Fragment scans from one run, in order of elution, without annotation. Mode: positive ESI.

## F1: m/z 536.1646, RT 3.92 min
221.058 <0.03>
281.005 <0.50>
298.734 <0.03>
341.202 <0.01>
467.936 <0.01>
502.798 <0.41>
518.764 <1.00>

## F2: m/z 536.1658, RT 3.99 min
221.055 <0.02>
281.021 <0.53>
467.736 <0.02>
502.356 <0.02>
502.999 <0.32>
518.776 <1.00>

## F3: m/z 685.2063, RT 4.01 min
207.007 <0.03>
221.177 <0.02>
266.968 <0.07>
281.081 <0.07>
281.992 <0.02>
294.958 <0.01>
325.068 <0.04>
341.081 <0.22>
342.081 <0.23>
355.050 <0.13>
356.005 <0.09>
358.683 <0.01>
359.949 <0.01>
428.965 <0.61>
429.925 <1.00>
445.135 <0.01>
504.028 <0.05>
546.768 <0.01>
548.916 <0.03>
577.905 <0.02>
616.544 <0.05>
625.179 <0.02>
651.679 <0.01>
663.093 <0.03>
668.141 <0.03>

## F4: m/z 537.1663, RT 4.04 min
221.086 <0.02>
265.907 <0.01>
278.175 <0.01>
281.026 <0.21>
282.112 <0.37>
297.777 <0.01>
299.210 <0.01>
299.744 <0.02>
436.831 <0.01>
468.729 <0.03>
503.831 <0.41>
517.813 <0.01>
518.812 <0.04>
519.819 <1.00>
527.962 <0.03>
528.549 <0.01>

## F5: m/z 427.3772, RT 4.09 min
111.122 <0.21>
129.016 <0.65>
173.169 <0.03>
185.234 <0.02>
251.230 <0.09>
267.281 <0.02>
268.975 <1.00>
287.018 <0.40>
289.135 <0.01>
290.818 <0.06>
300.965 <0.04>
310.947 <0.02>
315.071 <0.04>
358.899 <0.20>
368.731 <0.02>
380.920 <0.10>
383.043 <0.02>
399.048 <0.02>
408.682 <0.01>
409.247 <0.14>
418.236 <0.05>

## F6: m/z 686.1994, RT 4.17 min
208.182 <0.01>
221.007 <0.03>
223.134 <0.02>
267.211 <0.06>
267.855 <0.02>
283.083 <0.03>
296.313 <0.03>
339.227 <0.02>
341.051 <0.31>
341.969 <0.15>
343.074 <0.28>
355.204 <0.15>
356.110 <0.07>
357.032 <0.16>
359.825 <0.04>
366.412 <0.02>
428.949 <0.52>
429.963 <0.50>
430.990 <1.00>
559.906 <0.04>
581.226 <0.03>
613.685 <0.02>
617.920 <0.04>
633.545 <0.01>
639.682 <0.03>
667.325 <0.02>

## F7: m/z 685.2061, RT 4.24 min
207.176 <0.02>
221.138 <0.01>
267.203 <0.05>
281.140 <0.02>
282.183 <0.03>
285.957 <0.01>
295.048 <0.02>
296.135 <0.01>
325.141 <0.07>
326.036 <0.01>
341.008 <0.23>
342.033 <0.35>
354.946 <0.08>
356.166 <0.10>
358.674 <0.04>
428.951 <0.61>
429.914 <1.00>
445.992 <0.03>
547.499 <0.01>
548.457 <0.02>
577.701 <0.03>
616.842 <0.10>
651.631 <0.02>
653.044 <0.02>
667.893 <0.03>

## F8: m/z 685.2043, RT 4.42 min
207.104 <0.04>
221.142 <0.02>
222.074 <0.04>
265.229 <0.02>
267.097 <0.03>
281.085 <0.04>
295.215 <0.02>
340.964 <0.26>
341.927 <0.20>
355.117 <0.16>
356.085 <0.25>
358.059 <0.02>
429.012 <0.76>
429.961 <1.00>
445.775 <0.02>
489.673 <0.02>
548.684 <0.02>
568.495 <0.02>
616.830 <0.08>
638.413 <0.02>
638.954 <0.02>
667.829 <0.07>

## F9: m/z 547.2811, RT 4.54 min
185.091 <0.02>
248.041 <0.05>
396.727 <0.03>
410.909 <0.02>
413.492 <0.06>
420.911 <0.09>
478.876 <0.45>
479.909 <0.02>
488.408 <0.08>
496.690 <0.05>
500.861 <0.05>
525.452 <0.09>
529.185 <1.00>
530.158 <0.62>

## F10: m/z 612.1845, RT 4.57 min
221.137 <0.05>
223.146 <0.03>
250.994 <0.01>
267.099 <0.08>
269.131 <0.05>
281.110 <0.04>
282.085 <0.02>
283.055 <0.09>
354.948 <0.59>
356.000 <0.34>
356.989 <1.00>
371.060 <0.03>
372.185 <0.01>
373.024 <0.02>
417.115 <0.04>
475.763 <0.04>
543.791 <0.04>
565.649 <0.02>
578.866 <0.01>
593.605 <0.03>

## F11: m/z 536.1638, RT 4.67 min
221.135 <0.04>
281.015 <0.49>
298.374 <0.03>
298.887 <0.01>
450.951 <0.01>
467.822 <0.03>
502.343 <0.02>
502.943 <0.32>
518.113 <0.05>
518.818 <1.00>

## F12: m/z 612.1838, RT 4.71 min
221.136 <0.07>
221.998 <0.02>
223.202 <0.04>
267.048 <0.07>
268.075 <0.02>
269.054 <0.04>
281.144 <0.10>
281.957 <0.01>
283.127 <0.03>
354.952 <0.51>
356.019 <0.28>
356.986 <1.00>
371.991 <0.02>
372.899 <0.06>
486.774 <0.01>
491.023 <0.01>
543.778 <0.05>
544.491 <0.01>
594.519 <0.07>

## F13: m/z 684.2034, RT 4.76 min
221.042 <0.02>
267.060 <0.03>
281.152 <0.03>
324.865 <0.02>
340.943 <0.33>
354.988 <0.20>
428.937 <1.00>
444.855 <0.03>
503.139 <0.01>

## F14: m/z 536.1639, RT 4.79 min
221.118 <0.04>
281.014 <0.50>
297.018 <0.01>
297.907 <0.01>
298.982 <0.01>
364.704 <0.01>
467.902 <0.02>
502.872 <0.31>
518.779 <1.00>

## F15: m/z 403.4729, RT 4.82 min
137.137 <0.06>
175.161 <0.30>
189.999 <0.17>
207.000 <0.02>
217.015 <0.12>
219.091 <0.02>
226.909 <0.03>
266.859 <0.19>
283.134 <0.09>
284.283 <0.50>
303.182 <0.03>
311.353 <0.26>
317.894 <0.12>
318.909 <0.02>
320.773 <0.05>
328.663 <0.30>
329.196 <0.11>
334.932 <1.00>
342.917 <0.11>
357.902 <0.15>
367.190 <0.08>
379.724 <0.15>
385.171 <0.36>
386.180 <0.17>

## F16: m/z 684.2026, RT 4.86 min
207.097 <0.01>
221.061 <0.04>
267.024 <0.07>
280.989 <0.01>
340.963 <0.36>
355.035 <0.20>
357.967 <0.01>
428.924 <1.00>
431.915 <0.01>
445.028 <0.03>
625.406 <0.01>
666.609 <0.03>

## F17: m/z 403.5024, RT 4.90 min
124.909 <0.02>
158.000 <0.02>
175.198 <0.39>
190.027 <0.20>
201.130 <0.04>
209.182 <0.02>
225.182 <0.02>
227.000 <0.02>
246.958 <0.04>
257.182 <0.02>
262.000 <0.02>
267.039 <0.18>
275.217 <0.04>
276.944 <0.19>
283.353 <0.16>
284.332 <0.76>
285.091 <0.02>
293.358 <0.07>
302.909 <0.02>
311.286 <0.07>
319.010 <0.07>
328.955 <0.27>
334.788 <1.00>
335.364 <0.02>
336.176 <0.06>
343.044 <0.04>
344.939 <0.25>
357.091 <0.03>
358.088 <0.07>
360.960 <0.04>
361.741 <0.09>
394.201 <0.10>

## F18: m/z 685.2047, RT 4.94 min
221.041 <0.02>
222.121 <0.03>
267.132 <0.02>
281.021 <0.04>
295.042 <0.05>
297.139 <0.01>
325.231 <0.02>
341.002 <0.24>
342.077 <0.20>
354.982 <0.14>
356.017 <0.21>
359.771 <0.02>
401.134 <0.01>
422.687 <0.01>
428.985 <0.74>
429.928 <1.00>
463.782 <0.01>
489.867 <0.01>
523.259 <0.03>
548.787 <0.03>
572.675 <0.01>
576.405 <0.01>
616.683 <0.05>
624.775 <0.02>
667.443 <0.04>
667.962 <0.01>

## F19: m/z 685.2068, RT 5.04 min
207.205 <0.03>
221.092 <0.02>
222.230 <0.02>
267.000 <0.03>
268.173 <0.03>
281.137 <0.01>
340.992 <0.21>
342.037 <0.24>
355.088 <0.07>
356.000 <0.15>
359.315 <0.02>
428.920 <0.53>
430.039 <1.00>
445.906 <0.02>
504.050 <0.01>
548.755 <0.06>
616.502 <0.09>
638.863 <0.04>
651.041 <0.01>
667.463 <0.05>

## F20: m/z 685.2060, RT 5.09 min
221.229 <0.02>
268.091 <0.03>
281.226 <0.01>
325.264 <0.02>
341.092 <0.37>
342.112 <0.24>
355.150 <0.12>
356.146 <0.19>
428.988 <0.66>
429.995 <1.00>
445.129 <0.02>
489.043 <0.01>
504.117 <0.04>
532.049 <0.01>
538.869 <0.02>
547.046 <0.02>
548.898 <0.09>
616.552 <0.04>
666.715 <0.03>
667.828 <0.08>

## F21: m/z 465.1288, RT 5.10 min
172.100 <0.13>
177.144 <0.09>
216.818 <0.03>
251.861 <0.05>
271.091 <0.04>
283.181 <0.39>
288.909 <0.03>
310.092 <0.11>
311.324 <0.06>
318.909 <0.03>
329.000 <0.03>
334.238 <0.07>
339.083 <0.09>
394.364 <0.04>
396.890 <1.00>
403.364 <0.03>
404.994 <0.13>
418.970 <0.62>
419.868 <0.06>
429.000 <0.04>
436.273 <0.04>
447.052 <0.27>
448.035 <0.57>

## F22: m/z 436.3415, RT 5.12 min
149.094 <0.02>
222.802 <0.16>
250.955 <0.02>
266.105 <0.02>
310.045 <0.02>
317.868 <0.01>
352.365 <0.02>
367.939 <0.08>
368.859 <0.09>
391.043 <1.00>
418.276 <0.02>
419.101 <0.05>

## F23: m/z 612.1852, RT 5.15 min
221.144 <0.05>
222.165 <0.03>
223.184 <0.03>
267.090 <0.07>
268.039 <0.02>
269.022 <0.05>
281.047 <0.05>
282.121 <0.03>
283.029 <0.06>
296.869 <0.01>
338.182 <0.01>
354.964 <0.65>
355.999 <0.33>
357.005 <1.00>
371.046 <0.03>
372.054 <0.02>
372.954 <0.04>
374.408 <0.01>
415.194 <0.02>
475.930 <0.05>
485.862 <0.01>
491.080 <0.02>
543.636 <0.02>
578.774 <0.06>
595.003 <0.04>

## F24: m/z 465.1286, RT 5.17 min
219.268 <0.19>
237.000 <0.03>
247.182 <0.04>
278.323 <0.13>
282.977 <0.45>
291.000 <0.04>
315.232 <0.11>
328.870 <0.28>
337.058 <0.10>
349.048 <0.11>
379.955 <0.17>
383.040 <0.10>
396.182 <0.04>
396.878 <0.77>
397.455 <0.04>
404.980 <0.23>
405.727 <0.04>
407.273 <0.04>
418.907 <0.98>
429.909 <0.04>
447.189 <0.58>
447.946 <1.00>

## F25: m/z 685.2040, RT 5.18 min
221.275 <0.02>
222.054 <0.03>
248.863 <0.02>
266.907 <0.06>
281.132 <0.02>
282.044 <0.02>
296.101 <0.01>
340.984 <0.31>
342.056 <0.20>
355.072 <0.13>
356.125 <0.16>
358.683 <0.01>
428.970 <0.55>
429.914 <1.00>
504.043 <0.01>
548.796 <0.07>
577.945 <0.02>
583.599 <0.01>
616.902 <0.05>
666.687 <0.01>

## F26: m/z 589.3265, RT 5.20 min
346.869 <0.13>
452.949 <0.11>
462.862 <0.09>
506.818 <0.05>
520.802 <1.00>
521.689 <0.11>
542.935 <0.44>
543.818 <0.07>
546.500 <0.09>
572.273 <0.05>

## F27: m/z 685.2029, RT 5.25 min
221.171 <0.05>
231.781 <0.02>
266.974 <0.05>
281.231 <0.01>
282.265 <0.02>
340.954 <0.26>
342.083 <0.29>
355.087 <0.22>
356.041 <0.15>
358.386 <0.04>
416.138 <0.02>
428.950 <0.46>
429.875 <1.00>
501.051 <0.01>
548.864 <0.01>
599.745 <0.02>
616.492 <0.01>
624.860 <0.01>
626.955 <0.01>
667.886 <0.05>

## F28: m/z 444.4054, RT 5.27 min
222.777 <0.06>
226.826 <0.20>
274.054 <0.07>
281.182 <0.03>
294.000 <0.03>
295.052 <0.06>
306.770 <0.06>
307.958 <0.05>
308.924 <0.25>
311.229 <0.06>
319.091 <0.03>
337.041 <0.11>
362.713 <0.11>
375.818 <0.19>
376.780 <1.00>
381.086 <0.21>
384.446 <0.10>
385.775 <0.17>
397.991 <0.11>
399.056 <0.19>
400.091 <0.03>
427.231 <0.50>

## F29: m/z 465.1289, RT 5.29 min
171.211 <1.00>
270.727 <0.02>
283.280 <0.08>
302.826 <0.07>
321.322 <0.04>
325.091 <0.03>
328.747 <0.10>
338.909 <0.02>
349.000 <0.02>
353.000 <0.02>
358.273 <0.02>
379.909 <0.02>
383.046 <0.05>
396.732 <0.75>
406.187 <0.07>
418.926 <0.42>
419.455 <0.02>
444.493 <0.04>
445.000 <0.02>
448.051 <0.33>

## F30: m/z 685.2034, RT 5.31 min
222.045 <0.02>
265.953 <0.02>
267.047 <0.01>
268.096 <0.05>
281.145 <0.01>
282.309 <0.01>
341.019 <0.22>
341.995 <0.22>
355.071 <0.21>
356.124 <0.13>
359.858 <0.01>
428.882 <0.48>
430.024 <1.00>
446.045 <0.02>
503.717 <0.04>
548.591 <0.06>
549.136 <0.04>
602.675 <0.01>
616.512 <0.08>
617.042 <0.07>
629.128 <0.02>
664.571 <0.05>
667.365 <0.03>
675.505 <0.01>

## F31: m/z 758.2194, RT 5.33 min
221.083 <0.07>
249.042 <0.05>
265.130 <0.02>
281.099 <1.00>
341.033 <0.09>
415.232 <0.03>
429.070 <0.29>
502.857 <0.34>
642.597 <0.02>
653.771 <0.03>
690.131 <0.07>
704.875 <0.03>
739.818 <0.01>

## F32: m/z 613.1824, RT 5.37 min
221.137 <0.03>
223.137 <0.03>
267.182 <0.01>
267.960 <0.06>
268.905 <0.06>
269.909 <0.01>
283.067 <0.10>
284.086 <0.05>
300.000 <0.01>
355.021 <0.62>
355.943 <0.66>
357.028 <1.00>
358.082 <0.97>
360.228 <0.03>
372.088 <0.04>
372.859 <0.04>
417.130 <0.03>
418.019 <0.06>
471.310 <0.04>
476.721 <0.19>
486.920 <0.05>
530.042 <0.03>
544.713 <0.26>
545.673 <0.04>
552.992 <0.06>
566.764 <0.04>
579.870 <0.22>
595.507 <0.05>
596.604 <0.03>

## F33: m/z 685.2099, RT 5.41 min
208.181 <0.03>
268.007 <0.03>
281.063 <0.05>
325.041 <0.01>
341.059 <0.25>
342.046 <0.32>
354.967 <0.18>
356.105 <0.22>
411.319 <0.01>
429.035 <0.67>
429.941 <1.00>
445.867 <0.02>
490.404 <0.04>
504.051 <0.02>
548.137 <0.01>
548.724 <0.09>
559.013 <0.02>
578.312 <0.02>
616.844 <0.12>
638.815 <0.03>
667.944 <0.02>

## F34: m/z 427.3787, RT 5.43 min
129.026 <0.51>
140.909 <0.02>
171.070 <0.03>
185.029 <0.05>
217.137 <0.01>
227.020 <0.04>
251.258 <0.05>
257.050 <0.01>
268.916 <1.00>
286.984 <0.47>
291.018 <0.13>
296.726 <0.03>
298.868 <0.01>
301.050 <0.10>
315.096 <0.04>
324.373 <0.10>
338.980 <0.03>
344.868 <0.02>
354.236 <0.02>
358.864 <0.15>
359.957 <0.02>
368.410 <0.02>
369.163 <0.16>
380.847 <0.13>
382.035 <0.01>
382.778 <0.03>
391.238 <0.02>
409.311 <0.08>
409.979 <0.05>

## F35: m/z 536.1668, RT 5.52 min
221.102 <0.03>
280.981 <0.50>
299.019 <0.01>
467.782 <0.02>
502.850 <0.36>
518.780 <1.00>

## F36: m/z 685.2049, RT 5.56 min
207.232 <0.01>
208.046 <0.04>
221.049 <0.04>
266.960 <0.03>
268.143 <0.04>
341.077 <0.16>
342.053 <0.30>
354.995 <0.13>
356.005 <0.16>
358.875 <0.01>
359.700 <0.06>
428.456 <0.02>
429.050 <0.46>
429.941 <1.00>
502.950 <0.01>
548.633 <0.02>
558.312 <0.02>
610.410 <0.01>
616.696 <0.09>
667.310 <0.03>
667.818 <0.03>

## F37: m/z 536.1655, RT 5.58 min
221.224 <0.02>
280.999 <0.51>
298.260 <0.01>
298.969 <0.03>
322.948 <0.01>
467.836 <0.01>
502.865 <0.42>
518.731 <1.00>

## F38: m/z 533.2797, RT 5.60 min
223.182 <0.03>
277.091 <0.02>
298.016 <0.14>
328.900 <0.11>
356.991 <0.13>
358.950 <0.09>
359.727 <0.03>
383.324 <0.07>
396.791 <0.52>
400.128 <0.08>
404.909 <0.02>
430.136 <0.05>
450.495 <0.11>
464.835 <1.00>
465.678 <0.28>
472.324 <0.06>
474.774 <0.06>
483.046 <0.07>
486.900 <0.29>
488.182 <0.04>
514.952 <0.11>
516.328 <0.27>

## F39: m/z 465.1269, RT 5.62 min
167.091 <0.02>
220.273 <0.02>
231.136 <0.04>
252.000 <0.02>
283.140 <0.05>
295.000 <0.03>
315.091 <0.03>
325.182 <0.02>
329.028 <0.40>
355.309 <0.05>
396.910 <1.00>
405.182 <0.03>
406.364 <0.02>
406.909 <0.02>
409.441 <0.09>
419.141 <0.28>
420.273 <0.02>
420.856 <0.05>
423.949 <0.05>
444.818 <0.02>
447.807 <0.64>

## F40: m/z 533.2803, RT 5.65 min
281.273 <0.02>
318.683 <0.04>
328.197 <0.10>
333.273 <0.03>
333.909 <0.02>
361.182 <0.02>
396.709 <0.13>
404.820 <0.10>
406.724 <0.08>
408.045 <0.05>
419.371 <0.09>
463.000 <0.02>
464.710 <1.00>
465.367 <0.07>
466.077 <0.13>
473.051 <0.18>
486.774 <0.32>
487.951 <0.09>
489.091 <0.02>
512.773 <0.07>
514.545 <0.02>
515.857 <0.04>

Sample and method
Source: Mus musculus
Acquired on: LTQ-FT Thermo Scientific
Sample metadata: method: TG positive mode LC-MS, LTQ ion trap; treatment: fed normal chow diet; material: hepatocyte lipid droplets; genotype: wild type
Dataset: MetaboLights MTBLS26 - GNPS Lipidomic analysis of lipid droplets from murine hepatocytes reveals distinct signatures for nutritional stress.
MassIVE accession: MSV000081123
